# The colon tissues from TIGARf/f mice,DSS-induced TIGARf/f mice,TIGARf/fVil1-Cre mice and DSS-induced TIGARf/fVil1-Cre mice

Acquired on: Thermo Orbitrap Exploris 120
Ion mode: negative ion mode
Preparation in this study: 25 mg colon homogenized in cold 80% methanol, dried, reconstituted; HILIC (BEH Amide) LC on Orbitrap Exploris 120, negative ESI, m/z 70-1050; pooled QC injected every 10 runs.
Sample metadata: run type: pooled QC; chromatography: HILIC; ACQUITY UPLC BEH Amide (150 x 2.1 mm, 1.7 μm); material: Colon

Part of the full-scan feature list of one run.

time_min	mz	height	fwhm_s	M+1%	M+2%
2.43	1039.519	3.5e4	8	-	-
2.43	800.535	3.5e4	15	78	-
2.43	1037.503	3.1e4	5	69	-
2.43	741.527	2.9e4	20	-	-
2.43	970.519	2.2e4	10	-	-
2.43	856.508	2.0e4	10	-	-
2.44	498.354	1.4e5	55	42	-
2.44	853.617	1.3e5	19	-	-
2.44	944.562	9.5e4	13	-	-
2.44	1040.535	6.8e4	13	-	-
2.44	908.598	6.0e4	12	-	-
2.44	810.564	5.4e4	13	-	-
2.44	952.576	5.1e4	9	-	-
2.44	1048.529	4.5e4	8	-	-
2.44	927.513	4.4e4	9	-	-
2.44	1033.566	4.3e4	10	-	-
2.44	439.285	4.0e4	43	-	-
2.44	925.505	3.9e4	8	-	-
2.44	942.533	3.3e4	7	-	-
2.44	968.499	3.2e4	9	-	-
2.44	1002.554	3.2e4	3	-	-
2.44	543.056	3.2e4	83	-	-
2.44	479.368	3.0e4	13	-	-
2.44	491.314	3.0e4	10	-	-
2.44	966.528	2.7e4	8	-	-
2.44	442.305	2.4e4	21	-	-
2.44	1034.523	2.3e4	10	-	-
2.44	460.107	2.1e4	11	-	-
2.45	954.536	7.5e4	11	49	-
2.45	487.343	4.3e4	11	-	-
2.45	1021.509	3.7e4	5	-	-
2.45	902.507	3.5e4	5	-	-
2.45	884.539	2.3e4	11	-	-
2.45	805.550	2.1e4	10	-	-
2.46	613.462	7.1e4	18	-	-
2.46	1008.557	5.7e4	18	-	-
2.46	397.244	4.6e4	4	-	-
2.46	944.500	4.4e4	7	42	-
2.46	967.538	4.1e4	8	-	-
2.46	720.401	4.1e4	5	-	-
2.46	523.411	3.4e4	35	-	-
2.46	791.541	3.3e4	11	-	-
2.46	812.581	3.2e4	7	-	-
2.46	983.517	2.6e4	4	-	-
2.46	396.937	2.5e4	15	-	-
2.46	1036.536	2.1e4	9	-	-
2.46	1004.523	2.1e4	3	-	-
2.46	423.289	2.1e4	16	-	-
2.47	926.557	1.8e5	22	-	-
2.47	928.523	1.5e5	7	67	-
2.47	737.417	1.0e5	5	40	-
2.47	881.565	8.8e4	6	46	-
2.47	1041.537	8.5e4	14	-	-
2.47	501.322	5.8e4	17	-	-
2.47	839.521	5.6e4	16	-	-
2.47	899.490	4.8e4	14	-	-
2.47	956.555	4.8e4	8	-	-
2.47	898.488	4.2e4	13	-	-
2.47	427.321	4.2e4	5	-	-
2.47	408.331	4.0e4	36	-	-
2.47	460.241	3.7e4	4	-	-
2.47	792.553	3.7e4	10	-	-
2.47	909.601	3.7e4	11	-	-
2.47	1012.625	2.8e4	5	-	-
2.47	992.493	2.6e4	4	-	-
2.47	879.547	2.3e4	3	-	-
2.48	990.643	7.3e4	4	58	-
2.48	923.536	6.8e4	8	-	-
2.48	1014.515	4.9e4	17	-	-
2.48	926.510	4.6e4	8	-	-
2.48	1003.603	3.7e4	3	-	-
2.48	1046.632	2.1e4	4	-	-
2.48	395.938	2.0e4	22	-	-
2.49	964.627	2.2e5	5	50	27
2.49	988.628	9.7e4	5	58	-
2.49	1001.590	9.1e4	11	-	-
2.49	400.068	8.9e4	4	-	-
2.49	973.549	6.9e4	7	46	-
2.49	828.611	6.7e4	11	-	-
2.49	962.611	5.1e4	6	57	-
2.49	411.014	4.9e4	5	-	-
2.49	992.655	4.5e4	5	53	-
2.49	896.519	3.9e4	18	-	-
2.49	637.156	3.5e4	7	-	-
2.49	1027.603	2.5e4	10	-	-
2.49	872.471	2.0e4	5	-	-
2.50	422.050	4.3e4	5	-	-
2.50	736.492	2.0e4	20	-	-
2.51	964.567	8.5e4	14	47	-
2.51	764.522	5.5e4	28	-	-
2.51	1010.611	2.7e4	8	-	-
2.51	486.004	2.3e4	16	-	-
2.51	461.014	2.1e4	4	-	-
2.51	558.967	2.1e4	4	-	-
2.51	495.225	2.1e4	4	-	-
2.52	463.012	2.2e5	6	25	12
2.52	1016.535	1.7e5	13	-	-
2.52	1028.584	1.6e5	13	63	-
2.52	1030.597	1.4e5	13	42	-
2.52	480.984	1.2e5	7	-	-
